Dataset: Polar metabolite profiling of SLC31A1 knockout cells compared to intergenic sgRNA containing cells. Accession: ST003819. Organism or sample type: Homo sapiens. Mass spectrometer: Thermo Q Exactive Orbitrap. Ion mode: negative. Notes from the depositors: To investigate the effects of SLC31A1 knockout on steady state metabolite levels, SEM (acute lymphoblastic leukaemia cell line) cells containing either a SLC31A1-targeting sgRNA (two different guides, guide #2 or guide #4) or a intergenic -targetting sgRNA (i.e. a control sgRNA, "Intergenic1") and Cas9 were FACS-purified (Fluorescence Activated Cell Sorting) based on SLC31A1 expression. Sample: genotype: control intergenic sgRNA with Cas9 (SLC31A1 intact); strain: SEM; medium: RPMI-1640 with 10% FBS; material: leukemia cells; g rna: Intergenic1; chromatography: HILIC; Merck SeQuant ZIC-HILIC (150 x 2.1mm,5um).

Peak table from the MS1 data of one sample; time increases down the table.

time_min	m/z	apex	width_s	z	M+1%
8.63	144.006	4.7e5	9	-	-
8.63	268.018	4.4e5	13	-	-
8.63	361.057	4.3e5	9	-	-
8.63	246.057	4.3e5	15	-	-
8.63	72.993	4.2e5	13	-	-
8.63	358.024	4.2e5	12	-	-
8.63	100.040	4.1e5	20	-	-
8.63	294.009	4.0e5	8	-	-
8.63	183.007	4.0e5	13	-	-
8.63	247.994	3.9e5	13	-	-
8.63	290.069	3.8e5	9	-	-
8.63	119.035	3.8e5	13	-	-
8.63	73.029	2.9e5	12	-	-
8.63	389.985	2.8e5	9	-	-
8.63	159.030	2.8e5	16	-	-
8.63	154.947	2.6e5	10	-	-
8.63	226.012	2.2e5	7	-	-
8.63	318.064	2.2e5	9	-	-
8.63	354.068	2.0e5	13	-	-
8.63	130.889	1.9e5	7	-	-
8.63	289.056	1.9e5	24	-	-
8.63	248.054	1.9e5	14	-	-
8.63	249.991	1.8e5	13	-	-
8.63	319.067	1.8e5	24	-	-
8.63	410.960	1.7e5	15	-	-
8.63	197.958	1.6e5	12	-	-
8.63	189.021	1.5e5	12	-	-
8.63	468.958	1.5e5	15	-	-
8.63	329.052	1.5e5	22	-	-
8.63	307.066	1.4e5	8	-	-
8.63	172.025	1.3e5	24	-	-
8.63	250.007	1.2e5	9	-	-
8.63	419.064	1.2e5	12	-	-
8.63	151.981	1.1e5	21	-	-
8.63	198.003	1.0e5	15	-	-
8.63	262.074	9.5e4	7	-	-
8.65	71.014	1.3e6	7	-	-
8.65	235.046	1.2e6	15	1	13
8.65	390.036	1.2e6	9	-	-
8.65	390.981	8.0e5	12	1	21
8.65	232.925	6.8e5	10	-	-
8.65	251.003	6.8e5	7	-	-
8.65	286.912	6.8e5	9	-	-
8.65	187.025	6.4e5	13	-	-
8.65	294.993	6.2e5	9	-	-
8.65	92.928	6.1e5	9	-	-
8.65	217.083	5.3e5	8	-	-
8.65	172.958	5.3e5	10	-	-
8.65	94.925	5.0e5	9	-	-
8.65	389.053	4.7e5	9	-	-
8.65	422.003	4.7e5	12	-	-
8.65	291.072	4.4e5	16	-	-
8.65	249.061	4.3e5	14	-	-
8.65	372.971	3.8e5	8	-	-
8.65	201.017	3.8e5	9	-	-
8.65	253.056	3.8e5	12	-	-
8.65	83.014	3.7e5	12	-	-
8.65	198.954	2.7e5	12	-	-
8.65	209.934	2.6e5	8	-	-
8.65	285.956	2.3e5	6	-	-
8.65	283.958	2.2e5	7	-	-
8.65	312.908	2.1e5	13	-	-
8.65	171.030	2.1e5	24	-	-
8.65	223.046	2.0e5	24	-	-
8.65	317.051	1.7e5	23	-	-
8.65	86.025	1.6e5	15	-	-
8.65	792.940	1.6e5	17	-	-
8.65	346.059	1.5e5	7	-	-
8.65	486.037	1.4e5	5	-	-
8.65	232.046	1.4e5	6	-	-
8.65	287.911	1.2e5	7	-	-
8.65	175.025	1.1e5	10	-	-
8.65	397.008	1.1e5	7	-	-
8.65	450.948	9.9e4	12	-	-
8.65	143.035	8.5e4	10	-	-
8.67	214.996	1.2e6	13	-	-
8.67	355.052	1.1e6	14	-	-
8.67	216.993	5.3e5	13	-	-
8.67	215.033	5.2e5	8	-	-
8.67	258.921	4.0e5	10	-	-
8.67	288.909	3.5e5	7	-	-
8.67	111.009	3.3e5	21	-	-
8.67	196.986	3.3e5	12	-	-
8.67	382.063	3.1e5	8	-	-
8.67	330.919	2.8e5	9	-	-
8.67	381.079	2.7e5	6	-	-
8.67	403.060	2.6e5	9	-	-
8.67	546.957	2.1e5	15	-	-
8.67	471.099	1.8e5	15	-	-
8.67	144.030	1.6e5	16	-	-
8.67	197.973	1.5e5	12	-	-
8.67	218.067	1.5e5	13	-	-
8.67	203.014	1.4e5	7	-	-
8.67	233.924	1.4e5	7	-	-
8.67	404.045	1.4e5	5	-	-
8.67	487.020	1.3e5	7	-	-
8.67	310.970	1.3e5	7	-	-
8.67	152.872	1.1e5	10	-	-
8.67	395.175	1.0e5	28	-	-
8.67	188.986	9.6e4	8	-	-
8.69	132.868	8.8e5	25	-	-
8.69	357.068	3.7e5	14	-	-
8.69	217.030	1.8e5	12	-	-
8.69	126.020	1.8e5	19	-	-
8.69	220.054	1.7e5	15	-	-
8.69	198.063	1.6e5	13	-	-
8.69	241.035	1.5e5	23	-	-
8.69	290.088	1.5e5	8	-	-
8.69	129.059	1.5e5	8	-	-
8.69	361.022	1.2e5	12	-	-
8.69	398.956	1.1e5	17	-	-
8.69	309.984	1.0e5	9	-	-
8.69	169.014	9.4e4	17	-	-
8.71	394.992	3.0e5	30	-	-
8.71	247.046	3.0e5	27	-	-
8.71	333.027	2.9e5	17	-	-
8.71	263.041	2.5e5	22	-	-
8.71	394.986	2.4e5	14	-	-
8.71	437.074	2.3e5	12	-	-
8.71	154.003	1.7e5	8	-	-
8.71	273.061	1.6e5	27	-	-
8.71	378.036	1.6e5	7	-	-
8.71	304.036	1.5e5	15	-	-
8.71	215.020	1.2e5	14	-	-
8.71	233.030	1.1e5	22	-	-
8.71	204.051	9.6e4	8	-	-
8.73	379.033	5.2e5	8	-	-
8.73	168.030	2.5e5	12	-	-
8.73	350.042	1.7e5	14	-	-
8.73	170.833	1.7e5	20	-	-
8.73	153.990	1.7e5	9	-	-
8.73	184.025	1.5e5	21	-	-
8.73	359.062	1.4e5	19	-	-
8.73	131.035	1.1e5	19	-	-
8.73	319.048	1.1e5	8	-	-
8.73	377.073	1.1e5	16	-	-
8.73	186.983	9.8e4	5	-	-
8.73	211.025	9.3e4	20	-	-
8.73	315.072	8.8e4	9	-	-
8.75	351.038	5.3e5	14	-	-
8.75	323.043	4.6e5	12	-	-
8.75	371.047	4.2e5	8	-	-
8.75	353.036	3.2e5	7	-	-
8.75	394.938	2.6e5	12	-	-
8.75	184.986	2.4e5	16	-	-
8.75	625.951	2.4e5	9	1	24
8.75	791.945	2.3e5	9	-	-
8.75	409.079	2.3e5	14	-	-
8.75	168.836	1.6e5	8	-	-
8.75	188.020	1.5e5	17	-	-
8.75	275.964	1.4e5	6	-	-
8.75	128.007	1.2e5	13	-	-
8.75	156.001	1.0e5	14	-	-
8.75	157.051	9.7e4	14	-	-
8.77	201.040	9.6e5	13	-	-
8.77	134.865	5.4e5	25	-	-
8.77	561.970	2.6e5	13	-	-
8.77	201.802	1.7e5	7	-	-
8.77	361.078	1.6e5	13	-	-
8.77	429.089	1.3e5	12	-	-
8.77	294.179	1.2e5	19	-	-
8.77	140.035	1.1e5	16	-	-
8.77	309.047	1.1e5	7	-	-
8.77	93.034	9.5e4	16	-	-
8.79	341.052	2.9e5	8	-	-
8.79	407.064	2.3e5	10	-	-
8.79	125.007	1.3e5	14	-	-
8.79	360.971	9.7e4	6	-	-
8.79	367.033	9.1e4	8	-	-
8.81	157.014	3.1e5	13	-	-
8.81	305.051	3.0e5	19	-	-
8.81	155.035	2.0e5	15	-	-
8.81	125.024	1.8e5	28	-	-
8.81	88.012	1.7e5	22	-	-
8.81	213.040	1.5e5	15	-	-
8.81	127.040	1.3e5	24	-	-
8.81	145.051	1.2e5	10	-	-
8.81	322.047	1.2e5	13	-	-
8.81	143.035	1.1e5	7	-	-
8.83	223.036	3.3e5	13	-	-
8.83	308.099	3.3e5	9	-	-
8.83	379.069	3.1e5	24	-	-
8.83	299.880	2.9e5	18	-	-
8.83	321.083	2.1e5	19	-	-
8.83	349.078	2.0e5	23	-	-
8.83	183.030	1.6e5	14	-	-
8.83	153.019	1.5e5	17	-	-
8.83	202.044	9.9e4	10	-	-
8.83	203.056	9.2e4	7	-	-
8.83	399.078	8.4e4	9	-	-
8.85	118.051	6.3e5	13	-	-
8.85	135.971	2.6e5	128	-	-
8.85	343.052	2.3e5	12	-	-
8.85	351.074	2.2e5	23	-	-
8.85	341.036	1.8e5	13	-	-
8.85	164.989	1.8e5	73	-	-
8.85	325.041	1.5e5	10	-	-
8.85	110.025	1.1e5	23	-	-
8.87	295.885	1.3e6	33	-	-
8.87	297.883	1.1e6	35	-	-
8.87	154.062	7.8e5	13	-	-
8.87	166.054	6.9e5	28	-	-
8.87	123.061	5.3e5	10	-	-
8.87	391.088	4.7e5	15	1	19
8.87	197.977	4.4e5	33	-	-
8.87	379.088	1.9e5	20	-	-
8.87	116.928	1.7e5	9	-	-
8.87	359.047	1.3e5	9	-	-
8.87	453.105	1.2e5	10	-	-
8.87	365.073	1.2e5	7	-	-
8.87	281.051	1.1e5	13	-	-
8.87	393.079	8.5e4	6	-	-
8.88	237.062	1.3e6	18	1	10
8.88	381.085	9.0e5	7	-	-
8.88	117.019	7.2e5	31	-	-
8.88	338.062	6.7e5	20	-	-
8.88	411.095	5.4e5	10	1	23
8.88	242.080	3.4e5	9	-	-
8.88	380.089	3.1e5	7	-	-
8.88	193.014	3.0e5	8	-	-
8.88	149.024	2.8e5	9	-	-
8.88	154.003	1.8e5	8	-	-
8.88	98.025	1.5e5	7	-	-
8.88	467.085	1.3e5	8	-	-
8.90	171.006	1.1e6	12	-	-
8.90	179.020	9.7e5	15	-	-
8.90	318.096	5.8e5	10	-	-
8.90	352.057	5.7e5	15	-	-
8.90	256.095	5.2e5	9	-	-
8.90	345.068	5.1e5	8	-	-
8.90	152.035	2.2e5	17	-	-
8.90	293.069	1.9e5	10	-	-
8.90	197.999	1.8e5	8	-	-
8.90	351.055	1.4e5	9	-	-
8.90	179.995	1.1e5	7	-	-
8.90	407.083	1.1e5	13	-	-
8.90	345.995	1.1e5	8	-	-
8.90	198.004	8.8e4	9	-	-
8.90	280.075	8.7e4	8	-	-
8.92	422.143	4.3e5	9	-	-
8.92	197.022	4.1e5	8	-	-
8.92	142.014	1.9e5	17	-	-
8.92	96.985	1.2e5	13	-	-
8.92	210.005	1.1e5	12	-	-
8.92	87.045	9.8e4	18	-	-
8.94	196.025	1.0e6	10	1	14
8.94	329.073	5.0e5	9	-	-
8.94	439.148	4.1e5	9	-	-
8.94	397.110	2.1e5	7	-	-
8.94	171.103	1.6e5	18	-	-
8.96	332.076	9.9e5	42	-	-
8.96	368.088	5.0e5	10	-	-
8.96	338.097	2.8e5	8	-	-
8.96	356.037	1.8e5	7	-	-
8.96	427.941	1.6e5	5	-	-
8.96	343.034	1.5e5	18	-	-
8.96	116.983	1.1e5	22	-	-
8.96	365.994	9.6e4	16	-	-
8.98	75.009	1.0e6	8	-	-
8.98	664.119	5.3e5	10	-	-
8.98	197.979	3.9e5	14	-	-
8.98	369.045	3.4e5	13	-	-
8.98	205.020	1.7e5	18	-	-
8.98	248.033	1.3e5	8	-	-
9.00	519.104	7.2e5	12	1	33
9.00	191.037	6.0e5	18	-	-
9.00	541.099	4.4e5	12	-	-
9.00	92.047	3.9e5	9	-	-
9.00	184.955	2.5e5	13	-	-
9.00	190.040	2.1e5	9	-	-
9.00	273.092	1.8e5	17	-	-
9.00	417.051	1.7e5	16	-	-
9.00	185.112	1.2e5	25	-	-
9.00	84.521	1.2e5	12	-	-
9.02	355.034	1.3e6	8	-	-
9.02	451.021	1.0e6	10	1	27
9.02	80.965	4.3e5	190	-	-
9.02	84.770	3.8e5	12	-	-
9.02	193.035	3.0e5	18	-	-
9.02	196.054	2.9e5	13	-	-
9.02	101.004	2.4e5	13	-	-
9.02	163.113	2.3e5	455	-	-
9.02	206.997	2.1e5	13	-	-
9.02	707.138	2.1e5	9	-	-
9.02	333.077	2.0e5	23	-	-
9.02	225.007	1.3e5	12	-	-
9.02	130.087	1.3e5	14	-	-
9.02	143.071	1.1e5	22	-	-
9.04	334.076	1.2e6	46	-	-
9.04	165.098	1.1e6	7	-	-
9.04	165.050	9.7e5	13	-	-
9.04	139.985	7.7e5	16	-	-
9.04	85.029	5.9e5	16	-	-
9.04	187.022	5.2e5	18	-	-
9.04	165.055	3.3e5	12	-	-
9.04	165.062	3.2e5	7	-	-
9.04	376.128	2.3e5	12	-	-
9.04	304.061	1.8e5	27	-	-
9.04	422.040	1.5e5	9	-	-
9.04	101.003	1.5e5	13	-	-
9.04	259.978	1.2e5	15	-	-
9.06	272.089	1.3e6	42	-	-
9.06	148.994	6.0e5	40	-	-
9.06	396.024	4.0e5	14	-	-
9.06	88.988	3.0e5	148	-	-
9.06	367.069	2.5e5	20	-	-
9.06	513.107	1.4e5	12	-	-
9.06	361.056	1.3e5	10	-	-
9.06	152.985	1.1e5	9	-	-
9.08	108.004	2.9e5	33	-	-
9.08	255.992	2.8e5	12	-	-
9.08	275.092	1.9e5	22	-	-
9.08	328.015	1.3e5	13	-	-
9.08	124.994	9.5e4	28	-	-
9.08	365.994	9.0e4	77	-	-
9.10	334.059	4.4e5	20	-	-
9.10	268.018	3.6e5	29	-	-
9.10	439.090	2.1e5	10	-	-
9.10	212.002	1.9e5	15	-	-
9.10	227.020	1.4e5	23	-	-
9.10	293.069	1.4e5	14	-	-
9.10	136.040	1.1e5	30	-	-
9.10	443.048	8.8e4	7	-	-
9.12	269.014	1.3e6	33	-	-
9.12	396.971	5.0e5	43	-	-
9.12	351.093	2.7e5	17	-	-
9.12	467.085	2.3e5	16	-	-
9.12	264.965	1.6e5	17	-	-
9.12	296.889	1.4e5	14	-	-
9.12	230.980	1.3e5	10	-	-
9.12	306.995	9.3e4	7	-	-
9.12	148.033	8.6e4	21	-	-
9.12	100.986	8.5e4	15	-	-
9.13	337.095	2.5e5	9	-	-
9.13	166.998	2.1e5	20	-	-
9.13	221.030	2.1e5	13	-	-
9.13	125.006	1.5e5	22	-	-
9.15	381.085	1.2e6	9	-	-
9.15	380.089	3.2e5	9	-	-
9.15	333.046	3.1e5	17	-	-
9.15	123.902	2.3e5	44	-	-
9.15	249.025	2.2e5	27	-	-
9.15	153.990	2.2e5	28	-	-
9.15	397.079	1.8e5	10	-	-
9.15	127.040	1.7e5	9	-	-
9.15	308.051	1.5e5	27	-	-
9.15	625.951	1.5e5	8	-	-
9.15	377.054	1.2e5	7	-	-
9.15	125.900	1.0e5	13	-	-
9.15	281.030	9.5e4	28	-	-
9.17	335.062	8.7e5	13	-	-
9.17	265.056	6.9e5	17	1	12
9.17	168.043	4.6e5	9	-	-
9.17	333.068	3.7e5	42	-	-
9.17	279.036	2.6e5	16	-	-
9.17	313.056	2.6e5	16	-	-
9.17	424.969	2.3e5	22	-	-
9.17	394.992	2.1e5	44	-	-
9.17	335.079	1.6e5	39	-	-
9.17	249.061	1.4e5	57	-	-
9.17	163.061	1.3e5	12	-	-
9.17	114.056	1.1e5	59	-	-
9.17	219.969	9.6e4	8	-	-
9.17	421.063	8.9e4	13	-	-
9.17	107.991	8.4e4	7	-	-
9.19	71.014	9.3e5	10	-	-
9.19	346.056	3.9e5	10	-	-
9.19	161.024	1.4e5	8	-	-
9.19	427.940	1.3e5	59	-	-
9.19	353.089	9.3e4	10	-	-
9.21	223.046	3.4e5	20	-	-
9.21	168.030	1.1e5	21	-	-
9.21	150.002	8.9e4	13	-	-
9.21	333.019	8.6e4	10	-	-
9.23	166.054	7.2e5	125	-	-
9.23	197.977	5.5e5	14	-	-
9.23	358.024	2.4e5	13	-	-
9.23	425.094	1.6e5	10	-	-
9.23	241.035	1.4e5	21	-	-
9.23	416.983	9.5e4	27	-	-
9.25	321.081	3.2e5	16	-	-
9.25	433.079	1.8e5	14	-	-
9.25	365.002	1.7e5	27	-	-
9.25	541.056	1.5e5	12	-	-
9.25	451.073	1.3e5	9	-	-
9.25	423.078	1.1e5	18	-	-
9.25	356.058	1.0e5	12	-	-
9.27	71.014	1.1e6	12	-	-
9.27	108.004	3.8e5	13	-	-
9.27	171.041	2.4e5	9	-	-
9.27	333.092	1.5e5	9	-	-
9.29	259.046	1.3e6	13	1	11
9.29	662.104	1.3e6	13	1	26
9.29	395.083	2.1e5	16	-	-
9.29	264.072	1.3e5	17	-	-
9.29	397.025	1.3e5	14	-	-
9.29	102.028	9.6e4	16	-	-
9.31	346.992	1.2e6	20	1	15
9.31	165.020	8.1e5	15	1	9
9.31	540.053	8.0e5	13	-	-
